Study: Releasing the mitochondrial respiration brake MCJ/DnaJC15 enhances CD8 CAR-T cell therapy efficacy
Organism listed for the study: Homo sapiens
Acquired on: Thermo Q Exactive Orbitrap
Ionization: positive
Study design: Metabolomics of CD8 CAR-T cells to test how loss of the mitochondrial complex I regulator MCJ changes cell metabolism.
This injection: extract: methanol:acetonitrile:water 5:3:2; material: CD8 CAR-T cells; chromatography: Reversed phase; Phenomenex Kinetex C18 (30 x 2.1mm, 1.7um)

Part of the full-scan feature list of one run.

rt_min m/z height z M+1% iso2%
0.93 271.115 2.8e4 - - -
0.93 289.141 2.8e4 - - -
0.93 221.032 2.8e4 - - -
0.93 320.882 2.8e4 - - -
0.93 562.798 2.8e4 - - -
0.93 286.952 2.7e4 - - -
0.93 129.138 2.7e4 - - -
0.93 521.168 2.6e4 - - -
0.93 185.107 2.6e4 - - -
0.93 433.145 2.6e4 - - -
0.93 326.378 2.6e4 - - -
0.93 780.152 2.5e4 - - -
0.93 271.151 2.5e4 - - -
0.93 118.123 2.5e4 - - -
0.93 367.031 2.5e4 - - -
0.93 183.149 2.4e4 - - -
0.93 520.333 2.4e4 - - -
0.93 437.193 2.4e4 - - -
0.93 136.062 2.4e4 - - -
0.93 133.960 2.3e4 - - -
0.93 430.914 2.3e4 - - -
0.93 165.102 2.3e4 - - -
0.93 362.926 2.3e4 - - -
0.93 388.254 2.3e4 - - -
0.93 297.076 2.2e4 - - -
0.93 543.151 2.2e4 - - -
0.93 196.017 2.2e4 - - -
0.93 318.908 2.0e4 - - -
0.93 772.622 2.0e4 - - -
0.93 105.948 2.0e4 - - -
0.93 387.136 2.0e4 - - -
0.93 559.125 1.9e4 - - -
0.93 643.527 1.8e4 - - -
0.93 205.058 1.8e4 - - -
0.94 368.425 1.2e4 - - -
0.97 242.847 9.6e3 - - -
0.97 128.120 9.3e3 - - -
0.97 399.027 6.3e3 - - -
0.98 140.904 1.4e4 - - -
0.98 617.511 1.0e4 - - -
0.98 190.946 8.2e3 - - -
